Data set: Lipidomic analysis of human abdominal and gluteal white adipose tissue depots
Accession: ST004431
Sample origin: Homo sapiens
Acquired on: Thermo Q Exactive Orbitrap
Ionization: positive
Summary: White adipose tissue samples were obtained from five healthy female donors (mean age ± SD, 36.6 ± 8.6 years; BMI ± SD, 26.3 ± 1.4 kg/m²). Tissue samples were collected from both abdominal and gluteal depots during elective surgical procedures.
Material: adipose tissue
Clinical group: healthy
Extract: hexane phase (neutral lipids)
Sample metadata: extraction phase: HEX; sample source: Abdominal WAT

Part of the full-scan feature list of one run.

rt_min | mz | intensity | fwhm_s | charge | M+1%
16.00 | 324.2173 | 1.1e5 | 318 | - | -
16.05 | 748.6453 | 5.5e5 | 24 | 1 | 60
16.05 | 753.6014 | 2.8e5 | 40 | 1 | 53
16.05 | 670.5991 | 2.2e5 | 27 | 1 | 57
16.05 | 944.7414 | 1.2e5 | 30 | - | -
16.05 | 822.7186 | 1.1e5 | 51 | - | -
16.05 | 943.7374 | 1.0e5 | 19 | - | -
16.05 | 872.7717 | 9.3e4 | 37 | - | -
16.09 | 980.2786 | 1.3e6 | 11 | 1 | 98
16.09 | 886.7504 | 7.7e5 | 56 | 1 | 58
16.09 | 740.6670 | 4.2e5 | 30 | - | -
16.09 | 493.4256 | 2.3e5 | 11 | - | -
16.09 | 817.6870 | 1.8e5 | 11 | - | -
16.09 | 521.4573 | 1.6e5 | 19 | - | -
16.09 | 333.3001 | 9.2e4 | 35 | - | -
16.14 | 467.4101 | 4.2e5 | 14 | - | -
16.14 | 425.2154 | 2.1e5 | 207 | - | -
16.14 | 773.5458 | 1.7e5 | 121 | - | -
16.14 | 259.1328 | 1.5e5 | 207 | - | -
16.14 | 364.3425 | 1.0e5 | 370 | - | -
16.14 | 854.7420 | 9.0e4 | 21 | - | -
16.18 | 932.7913 | 4.8e5 | 22 | 1 | 69
16.18 | 439.3795 | 3.9e5 | 19 | - | -
16.18 | 519.4412 | 2.3e5 | 11 | - | -
16.18 | 937.7497 | 1.7e5 | 14 | - | -
16.18 | 411.3472 | 1.4e5 | 27 | - | -
16.18 | 809.7062 | 1.4e5 | 30 | - | -
16.18 | 465.3938 | 1.4e5 | 16 | - | -
16.18 | 782.6853 | 1.3e5 | 35 | - | -
16.18 | 342.3735 | 1.1e5 | 392 | - | -
16.23 | 935.7099 | 4.4e5 | 16 | 1 | 56
16.23 | 883.6784 | 3.9e5 | 22 | 1 | 57
16.23 | 754.6541 | 1.4e5 | 22 | - | -
16.23 | 641.8388 | 1.2e5 | 335 | - | -
16.23 | 848.7345 | 1.1e5 | 51 | - | -
16.23 | 895.6797 | 1.0e5 | 11 | - | -
16.27 | 772.6450 | 1.2e6 | 16 | 1 | 56
16.27 | 906.7753 | 8.2e5 | 25 | 1 | 71
16.27 | 313.1437 | 7.9e5 | 455 | - | -
16.27 | 636.6294 | 5.2e5 | 14 | - | -
16.27 | 777.6007 | 4.5e5 | 14 | 1 | 54
16.27 | 911.7347 | 3.4e5 | 19 | 1 | 40
16.27 | 658.6117 | 2.3e5 | 11 | - | -
16.27 | 668.6196 | 1.8e5 | 11 | - | -
16.27 | 583.8800 | 1.8e5 | 392 | - | -
16.27 | 801.6803 | 1.7e5 | 30 | - | -
16.27 | 651.8674 | 1.7e5 | 215 | - | -
16.27 | 256.2638 | 1.1e5 | 373 | - | -
16.27 | 901.8065 | 1.0e5 | 48 | - | -
16.32 | 824.6759 | 5.3e5 | 14 | 1 | 66
16.32 | 498.9021 | 5.3e5 | 399 | - | -
16.32 | 829.6324 | 2.5e5 | 11 | - | -
16.32 | 857.6630 | 2.4e5 | 19 | 1 | 62
16.32 | 529.4620 | 1.8e5 | 14 | - | -
16.36 | 909.6944 | 6.9e5 | 30 | 1 | 57
16.36 | 880.7590 | 2.6e5 | 22 | - | -
16.36 | 556.8608 | 2.5e5 | 349 | - | -
16.36 | 365.1060 | 2.2e5 | 549 | - | -
16.36 | 439.1510 | 1.7e5 | 523 | - | -
16.36 | 490.8702 | 1.2e5 | 351 | - | -
16.36 | 300.2022 | 1.0e5 | 359 | - | -
16.36 | 377.3263 | 9.8e4 | 27 | - | -
16.41 | 746.6295 | 1.2e6 | 14 | 1 | 48
16.41 | 751.5851 | 4.5e5 | 11 | - | -
16.41 | 806.6864 | 3.1e5 | 41 | 1 | 66
16.41 | 780.6707 | 2.6e5 | 46 | 1 | 59
16.41 | 437.3628 | 2.1e5 | 24 | - | -
16.41 | 354.8948 | 1.4e5 | 284 | - | -
16.41 | 267.1722 | 1.4e5 | 392 | - | -
16.41 | 388.3424 | 9.8e4 | 14 | - | -
16.45 | 803.6158 | 7.7e5 | 11 | 1 | 54
16.45 | 881.7610 | 2.6e5 | 54 | 1 | 48
16.45 | 331.0024 | 2.3e5 | 418 | - | -
16.45 | 945.7513 | 1.8e5 | 76 | - | -
16.45 | 827.6976 | 1.7e5 | 38 | - | -
16.45 | 549.4880 | 1.2e5 | 35 | - | -
16.45 | 342.8688 | 9.9e4 | 25 | - | -
16.45 | 411.1195 | 9.4e4 | 351 | - | -
16.45 | 793.7074 | 9.3e4 | 16 | - | -
16.50 | 817.7087 | 1.1e6 | 25 | - | -
16.50 | 647.5591 | 3.1e5 | 11 | - | -
16.50 | 571.4606 | 9.6e4 | 19 | - | -
16.54 | 523.4724 | 1.2e5 | 16 | - | -
16.54 | 304.1547 | 1.1e5 | 306 | - | -
16.59 | 838.6920 | 1.5e6 | 16 | 1 | 57
16.59 | 843.6478 | 8.0e5 | 16 | 1 | 56
16.59 | 352.8979 | 3.9e5 | 402 | - | -
16.59 | 859.6217 | 2.1e5 | 19 | - | -
16.59 | 855.7430 | 2.0e5 | 57 | 1 | 79
16.59 | 328.0817 | 1.7e5 | 332 | - | -
16.63 | 843.7293 | 8.6e5 | 14 | 1 | 23
16.63 | 656.6320 | 7.5e5 | 14 | 1 | 48
16.63 | 832.7023 | 4.4e5 | 22 | 1 | 45
16.63 | 489.3986 | 1.7e5 | 394 | - | -
16.63 | 824.7324 | 1.2e5 | 25 | - | -
16.63 | 257.1903 | 1.1e5 | 223 | - | -
16.68 | 540.4696 | 9.9e5 | 33 | 1 | 44
16.68 | 869.6633 | 9.4e5 | 14 | 1 | 54
16.68 | 885.6379 | 2.4e5 | 11 | - | -
16.68 | 891.7277 | 1.9e5 | 11 | - | -
16.68 | 692.8356 | 1.3e5 | 250 | - | -
16.68 | 837.6598 | 1.3e5 | 25 | - | -
16.73 | 279.1594 | 8.9e5 | 458 | - | -
16.73 | 329.0054 | 7.2e5 | 426 | - | -
16.73 | 833.6061 | 5.0e5 | 14 | 1 | 62
16.73 | 876.7649 | 4.3e5 | 49 | 1 | 62
16.73 | 916.7419 | 3.3e5 | 33 | - | -
16.73 | 608.6347 | 3.1e5 | 14 | - | -
16.73 | 902.7796 | 2.7e5 | 76 | 1 | 52
16.73 | 907.7359 | 2.2e5 | 25 | 1 | 70
16.73 | 921.6954 | 1.9e5 | 25 | - | -
16.77 | 745.5750 | 4.4e5 | 22 | 1 | 43
16.77 | 433.3319 | 9.0e4 | 25 | - | -
16.82 | 797.6071 | 3.2e5 | 30 | 1 | 45
16.82 | 294.9393 | 3.0e5 | 385 | - | -
16.82 | 719.5598 | 2.6e5 | 22 | - | -
16.82 | 565.6035 | 2.5e5 | 14 | - | -
16.82 | 422.8823 | 1.6e5 | 298 | - | -
16.82 | 336.1289 | 1.4e5 | 49 | - | -
16.82 | 478.8445 | 1.3e5 | 311 | - | -
16.82 | 476.3297 | 1.1e5 | 30 | - | -
16.86 | 781.6326 | 1.5e6 | 32 | 1 | 51
16.86 | 855.7045 | 2.4e5 | 49 | - | -
16.86 | 314.1471 | 1.8e5 | 392 | - | -
16.86 | 308.2799 | 1.2e5 | 493 | - | -
16.86 | 507.1385 | 1.1e5 | 19 | - | -
16.91 | 650.6457 | 1.1e6 | 14 | 1 | 51
16.91 | 672.6276 | 7.4e5 | 11 | 1 | 48
16.91 | 732.6171 | 5.6e5 | 11 | - | -
16.91 | 737.5748 | 4.7e5 | 11 | - | -
16.91 | 771.5912 | 4.1e5 | 25 | 1 | 56
16.91 | 469.3295 | 1.3e5 | 46 | - | -
16.91 | 412.8537 | 1.1e5 | 341 | - | -
16.91 | 946.7566 | 1.0e5 | 41 | - | -
16.95 | 1054.2984 | 1.2e6 | 11 | 1 | 95
16.95 | 270.9780 | 1.9e5 | 455 | - | -
16.95 | 831.6480 | 1.5e5 | 19 | - | -
16.95 | 493.1229 | 1.4e5 | 386 | - | -
16.95 | 252.9973 | 9.7e4 | 35 | - | -
17.00 | 622.6508 | 2.6e5 | 11 | - | -
17.00 | 917.7453 | 2.1e5 | 35 | - | -
17.00 | 830.6849 | 1.5e5 | 14 | - | -
17.00 | 766.6552 | 1.3e5 | 25 | - | -
17.00 | 914.7292 | 1.3e5 | 24 | - | -
17.00 | 922.6994 | 1.2e5 | 22 | - | -
17.00 | 546.8318 | 1.0e5 | 24 | - | -
17.04 | 430.9145 | 8.5e5 | 400 | - | -
17.04 | 327.0084 | 7.5e5 | 452 | - | -
17.04 | 913.6677 | 6.5e5 | 13 | 1 | 64
17.04 | 420.8855 | 4.8e5 | 402 | - | -
17.04 | 890.7263 | 4.5e5 | 16 | 1 | 71
17.04 | 885.6941 | 4.2e5 | 35 | - | -
17.04 | 744.6544 | 3.4e5 | 11 | - | -
17.04 | 909.7926 | 3.1e5 | 27 | - | -
17.04 | 920.7688 | 2.5e5 | 13 | - | -
17.04 | 895.6815 | 2.1e5 | 19 | - | -
17.04 | 624.8483 | 1.9e5 | 292 | - | -
17.04 | 823.6235 | 1.9e5 | 19 | - | -
17.04 | 277.1286 | 1.7e5 | 394 | - | -
17.04 | 641.8384 | 1.1e5 | 16 | - | -
17.09 | 807.6483 | 9.2e5 | 27 | 1 | 52
17.09 | 861.6370 | 9.0e5 | 27 | 1 | 54
17.09 | 942.7543 | 6.7e5 | 29 | 1 | 60
17.09 | 887.6529 | 4.0e5 | 30 | 1 | 77
17.09 | 947.7106 | 3.5e5 | 16 | 1 | 57
17.09 | 848.6714 | 1.7e5 | 19 | - | -
17.09 | 874.6873 | 1.5e5 | 30 | - | -
17.09 | 729.5196 | 1.5e5 | 127 | - | -
17.09 | 251.0005 | 1.4e5 | 319 | - | -
17.09 | 342.8689 | 1.2e5 | 11 | - | -
17.09 | 388.3425 | 1.0e5 | 30 | - | -
17.18 | 843.7047 | 1.5e6 | 16 | 1 | 52
17.18 | 944.8272 | 1.0e6 | 19 | 1 | 64
17.18 | 937.7250 | 9.9e5 | 16 | 1 | 57
17.18 | 908.7909 | 4.5e5 | 32 | - | -
17.18 | 833.6625 | 3.5e5 | 27 | 1 | 59
17.18 | 423.1995 | 3.5e5 | 530 | - | -
17.18 | 850.7500 | 3.4e5 | 21 | 1 | 67
17.22 | 837.6196 | 7.1e5 | 8 | - | -
17.22 | 566.8897 | 3.2e5 | 351 | - | -
17.22 | 856.7044 | 2.5e5 | 65 | 1 | 66
17.22 | 251.2006 | 2.1e5 | 450 | - | -
17.22 | 882.7728 | 1.9e5 | 16 | - | -
17.22 | 900.7637 | 1.5e5 | 29 | - | -
17.22 | 910.7964 | 1.5e5 | 16 | - | -
17.27 | 521.4571 | 1.6e6 | 16 | 1 | 39
17.27 | 768.6931 | 1.4e6 | 27 | - | -
17.27 | 822.7548 | 7.2e5 | 789 | - | -
17.27 | 942.8088 | 6.2e5 | 50 | 1 | 57
17.27 | 379.2526 | 1.5e5 | 24 | - | -
17.31 | 828.5931 | 4.6e5 | 21 | - | -
17.31 | 879.5897 | 3.8e5 | 11 | - | -
17.31 | 801.5738 | 3.8e5 | 13 | 1 | 75
17.31 | 831.6448 | 3.0e5 | 11 | - | -
17.31 | 852.7093 | 2.8e5 | 59 | - | -
17.31 | 941.8022 | 1.9e5 | 57 | - | -
17.31 | 665.4588 | 1.3e5 | 13 | - | -
17.35 | 493.4254 | 1.4e6 | 19 | 1 | 36
17.35 | 465.3940 | 1.2e6 | 16 | 1 | 24
17.35 | 850.7855 | 7.6e5 | 515 | 1 | 53
17.35 | 549.4884 | 7.1e5 | 21 | 1 | 46
17.35 | 782.6857 | 5.9e5 | 21 | 1 | 63
17.35 | 864.6419 | 5.9e5 | 16 | - | -
17.35 | 880.6283 | 4.6e5 | 32 | - | -
17.35 | 601.5197 | 3.2e5 | 27 | - | -
17.35 | 853.6079 | 3.1e5 | 16 | - | -
17.35 | 721.6363 | 2.6e5 | 13 | - | -
17.35 | 796.7321 | 2.3e5 | 45 | - | -
17.35 | 584.4739 | 2.0e5 | 273 | - | -
17.35 | 999.6081 | 1.8e5 | 32 | - | -
17.35 | 884.7792 | 1.4e5 | 13 | - | -
17.40 | 495.4412 | 1.6e6 | 11 | 1 | 27
17.40 | 808.7021 | 1.3e6 | 19 | 1 | 54
17.40 | 764.7336 | 1.1e6 | 24 | - | -
17.40 | 790.7529 | 1.0e6 | 24 | - | -
17.40 | 547.4723 | 7.6e5 | 21 | 1 | 29
17.40 | 854.6082 | 6.1e5 | 27 | 1 | 42
17.40 | 934.8062 | 3.9e5 | 21 | 1 | 51
17.40 | 900.8025 | 1.9e5 | 359 | - | -
17.40 | 973.5948 | 1.8e5 | 19 | - | -
17.40 | 747.6523 | 1.6e5 | 13 | - | -
17.40 | 896.5816 | 1.3e5 | 13 | - | -
17.44 | 834.7177 | 1.5e6 | 32 | 1 | 58
17.44 | 439.3785 | 1.4e6 | 21 | 1 | 23
17.44 | 519.4411 | 1.0e6 | 16 | 1 | 50
17.44 | 930.8122 | 4.7e5 | 29 | 1 | 66
17.44 | 827.5895 | 4.3e5 | 27 | - | -
17.44 | 957.6375 | 3.3e5 | 21 | - | -
17.44 | 573.4885 | 3.2e5 | 16 | - | -
17.44 | 905.6084 | 2.8e5 | 24 | - | -
17.44 | 312.3264 | 1.6e5 | 426 | - | -
17.44 | 304.1544 | 1.4e5 | 42 | - | -
17.49 | 764.6192 | 1.4e6 | 19 | - | -
17.49 | 749.5622 | 1.1e6 | 13 | 1 | 47
17.49 | 523.4727 | 9.4e5 | 13 | 1 | 41
17.49 | 491.4099 | 9.1e5 | 21 | 1 | 32
17.49 | 575.5040 | 8.3e5 | 16 | - | -
17.49 | 805.6346 | 6.8e5 | 13 | - | -
17.49 | 766.5886 | 5.2e5 | 11 | - | -
17.49 | 799.6836 | 4.9e5 | 19 | - | -
17.49 | 852.7618 | 4.2e5 | 48 | 1 | 57
17.49 | 403.2331 | 3.3e5 | 228 | - | -
17.49 | 775.5595 | 2.7e5 | 11 | - | -
17.49 | 881.6266 | 2.4e5 | 29 | - | -
17.53 | 828.7065 | 1.5e6 | 43 | 1 | 58
17.53 | 816.7718 | 8.6e5 | 29 | - | -
17.53 | 932.8284 | 6.2e5 | 19 | - | -
17.53 | 880.7930 | 5.0e5 | 35 | 1 | 51
17.53 | 916.7436 | 4.3e5 | 11 | 1 | 78
17.53 | 816.5805 | 2.9e5 | 19 | - | -
17.53 | 769.5576 | 2.1e5 | 27 | - | -
17.53 | 369.4285 | 1.4e5 | 24 | - | -
17.58 | 904.7938 | 1.2e6 | 40 | 1 | 69
17.58 | 968.7715 | 4.6e5 | 27 | 1 | 59
17.58 | 816.6053 | 4.2e5 | 21 | - | -
17.58 | 847.7485 | 3.4e5 | 35 | - | -
17.58 | 859.6780 | 3.2e5 | 21 | 1 | 57
17.58 | 879.6210 | 3.1e5 | 13 | - | -
17.58 | 518.4304 | 1.7e5 | 16 | - | -
17.62 | 854.7237 | 1.6e6 | 45 | - | -
17.62 | 774.6619 | 1.2e6 | 13 | 1 | 65
17.62 | 863.6914 | 1.0e6 | 11 | 1 | 86
17.62 | 909.7519 | 7.8e5 | 21 | - | -
17.62 | 908.7504 | 4.6e5 | 11 | - | -
17.62 | 702.8643 | 1.8e5 | 48 | - | -
17.62 | 600.4688 | 1.7e5 | 415 | - | -
17.67 | 724.6462 | 7.3e5 | 13 | - | -
17.67 | 915.6676 | 4.3e5 | 19 | - | -
17.67 | 906.6427 | 3.1e5 | 26 | 1 | 64
17.71 | 1128.3159 | 1.2e6 | 11 | 1 | 111
17.71 | 685.4933 | 1.7e5 | 32 | - | -
17.71 | 256.2635 | 1.4e5 | 29 | - | -
17.75 | 860.7327 | 1.3e6 | 32 | 1 | 56
17.75 | 887.6484 | 5.2e5 | 24 | 1 | 78
17.75 | 821.7285 | 2.9e5 | 27 | - | -
17.75 | 825.6976 | 2.4e5 | 13 | - | -
17.75 | 336.3108 | 1.1e5 | 24 | - | -
17.80 | 878.7780 | 1.3e6 | 37 | 1 | 57
17.80 | 842.6392 | 8.6e5 | 21 | 1 | 53
17.80 | 913.7676 | 6.1e5 | 37 | - | -
17.80 | 369.1254 | 5.1e5 | 468 | 1 | 28
17.80 | 842.6563 | 5.0e5 | 16 | - | -
17.80 | 902.8178 | 4.9e5 | 736 | - | -
17.80 | 842.6147 | 3.4e5 | 27 | - | -
17.80 | 774.7315 | 2.9e5 | 11 | - | -
17.80 | 873.7632 | 2.8e5 | 40 | - | -
17.80 | 842.8311 | 2.7e5 | 16 | 1 | 59
17.80 | 618.3492 | 2.6e5 | 212 | - | -
17.80 | 932.6547 | 2.3e5 | 29 | - | -
17.80 | 385.1788 | 2.0e5 | 40 | - | -
17.80 | 639.5755 | 1.7e5 | 43 | - | -
17.80 | 461.3278 | 1.7e5 | 21 | - | -
17.80 | 453.3255 | 1.6e5 | 24 | - | -
17.80 | 773.2755 | 1.4e5 | 37 | - | -
17.84 | 861.6380 | 9.8e5 | 13 | 1 | 50
17.84 | 913.6695 | 6.2e5 | 16 | 1 | 42
17.84 | 948.7759 | 2.1e5 | 56 | - | -
17.84 | 957.6701 | 1.8e5 | 13 | - | -
17.84 | 277.1284 | 1.7e5 | 53 | - | -
17.89 | 887.7517 | 7.6e5 | 40 | - | -
17.89 | 942.7572 | 4.7e5 | 13 | - | -
17.89 | 748.7171 | 3.5e5 | 11 | - | -
17.89 | 343.2957 | 2.5e5 | 861 | - | -
17.89 | 891.7074 | 2.4e5 | 19 | - | -
17.89 | 537.5360 | 1.9e5 | 50 | - | -
17.89 | 549.4152 | 1.8e5 | 21 | - | -
17.89 | 973.8018 | 1.8e5 | 21 | - | -
17.89 | 377.3263 | 1.1e5 | 21 | - | -
17.93 | 944.8262 | 1.2e6 | 32 | 1 | 76
17.93 | 773.6060 | 9.8e5 | 19 | 1 | 57
17.93 | 419.3161 | 4.9e5 | 393 | - | -
17.93 | 965.7009 | 3.7e5 | 21 | 1 | 92
17.93 | 314.1470 | 2.0e5 | 37 | - | -
17.93 | 604.5394 | 1.7e5 | 24 | - | -
17.97 | 825.6387 | 9.5e5 | 21 | 1 | 59
17.97 | 967.6988 | 5.2e5 | 27 | - | -
17.97 | 379.9167 | 2.4e5 | 48 | - | -
17.97 | 894.6371 | 2.3e5 | 19 | - | -
17.97 | 556.8601 | 2.2e5 | 37 | - | -
17.97 | 778.7659 | 1.9e5 | 13 | - | -
17.97 | 251.0003 | 1.6e5 | 19 | - | -
17.97 | 275.2582 | 1.5e5 | 21 | - | -
17.97 | 984.6868 | 1.5e5 | 21 | - | -
17.97 | 311.9291 | 1.5e5 | 19 | - | -
17.97 | 612.1838 | 1.2e5 | 27 | - | -
18.02 | 949.7255 | 1.3e6 | 21 | 1 | 70
18.02 | 799.6235 | 1.2e6 | 21 | 1 | 59
18.02 | 327.0784 | 9.0e5 | 458 | 1 | 17
18.02 | 939.7409 | 6.9e5 | 21 | 1 | 62
18.02 | 747.5906 | 6.2e5 | 16 | 1 | 55
18.02 | 947.8459 | 5.2e5 | 21 | 1 | 51
18.02 | 885.6937 | 3.3e5 | 24 | 1 | 59
18.02 | 610.5406 | 1.4e5 | 48 | - | -
18.06 | 886.7472 | 1.4e6 | 45 | - | -
18.06 | 362.9267 | 7.7e5 | 452 | - | -
18.06 | 776.7510 | 5.0e5 | 13 | - | -
18.06 | 994.7830 | 2.5e5 | 11 | - | -
18.06 | 940.7957 | 2.3e5 | 21 | - | -
18.06 | 437.8757 | 2.0e5 | 34 | - | -
18.06 | 868.6260 | 1.9e5 | 21 | - | -
18.06 | 613.5602 | 1.5e5 | 40 | - | -
18.06 | 975.7416 | 1.5e5 | 13 | - | -
18.06 | 376.3060 | 1.4e5 | 40 | - | -
18.06 | 267.1721 | 1.4e5 | 19 | - | -
18.11 | 861.6946 | 1.6e6 | 24 | 1 | 57
18.11 | 913.7249 | 9.2e5 | 13 | 1 | 64
18.11 | 251.0471 | 5.2e5 | 461 | - | -
18.11 | 953.7437 | 4.3e5 | 16 | 1 | 56
18.11 | 335.1254 | 2.2e5 | 42 | - | -
18.11 | 878.6729 | 2.1e5 | 19 | - | -
18.11 | 624.8477 | 2.1e5 | 48 | - | -
18.11 | 453.3260 | 1.6e5 | 13 | - | -
18.11 | 314.2691 | 1.2e5 | 16 | - | -
18.11 | 313.3661 | 1.2e5 | 24 | - | -
18.11 | 583.8794 | 1.2e5 | 13 | - | -
18.11 | 760.2229 | 1.0e5 | 21 | - | -
18.15 | 910.7481 | 8.2e5 | 21 | 1 | 55
18.15 | 858.7183 | 5.7e5 | 16 | 1 | 84
18.15 | 939.6866 | 4.4e5 | 11 | - | -
18.15 | 868.8290 | 3.5e5 | 19 | 1 | 68
18.15 | 273.1676 | 3.3e5 | 512 | - | -
18.15 | 489.3980 | 1.7e5 | 32 | - | -
18.15 | 388.3425 | 1.2e5 | 16 | - | -
18.15 | 532.4410 | 1.1e5 | 11 | - | -
18.20 | 887.7099 | 1.1e6 | 13 | 1 | 59
18.20 | 968.7699 | 8.7e5 | 11 | 1 | 66
18.20 | 941.6967 | 8.2e5 | 21 | 1 | 58
18.20 | 851.6541 | 5.9e5 | 24 | 1 | 48
18.20 | 802.7659 | 5.4e5 | 16 | 1 | 52
18.20 | 868.6519 | 3.7e5 | 19 | - | -
18.20 | 885.7746 | 2.4e5 | 16 | - | -
18.20 | 951.7948 | 2.0e5 | 26 | - | -
18.24 | 951.7400 | 6.4e5 | 11 | 1 | 50
18.28 | 880.7392 | 1.5e6 | 29 | 1 | 61
18.28 | 1070.3515 | 1.2e6 | 10 | - | -
18.28 | 884.7329 | 8.7e5 | 16 | - | -
18.28 | 885.7370 | 8.0e5 | 13 | - | -
18.28 | 877.8058 | 7.6e5 | 784 | - | -
18.28 | 932.7729 | 5.1e5 | 13 | 1 | 90
18.28 | 646.3799 | 4.1e5 | 172 | - | -
18.28 | 372.3195 | 1.9e5 | 32 | - | -
18.28 | 379.2521 | 1.6e5 | 45 | - | -
18.33 | 932.8296 | 1.2e6 | 10 | 1 | 83
18.33 | 874.7862 | 9.9e5 | 16 | - | -
18.33 | 603.5336 | 9.6e5 | 13 | - | -
18.33 | 849.7731 | 6.4e5 | 55 | - | -
18.33 | 882.6431 | 6.4e5 | 16 | - | -
18.37 | 854.7264 | 1.6e6 | 21 | 1 | 78
18.37 | 906.7556 | 1.2e6 | 37 | - | -
18.37 | 917.6802 | 1.2e6 | 16 | - | -
18.37 | 792.5898 | 6.6e5 | 21 | - | -
18.37 | 291.2532 | 2.1e5 | 249 | - | -
18.41 | 339.2893 | 3.4e5 | 16 | - | -
18.46 | 801.6936 | 1.6e6 | 24 | 1 | 62
18.46 | 749.6651 | 1.2e6 | 10 | 1 | 63
18.46 | 944.8313 | 4.9e5 | 24 | - | -
18.50 | 970.7856 | 1.4e6 | 24 | 1 | 83
18.50 | 573.4872 | 9.1e5 | 21 | - | -
18.50 | 574.4902 | 6.9e5 | 21 | - | -
18.50 | 819.6004 | 6.2e5 | 18 | - | -
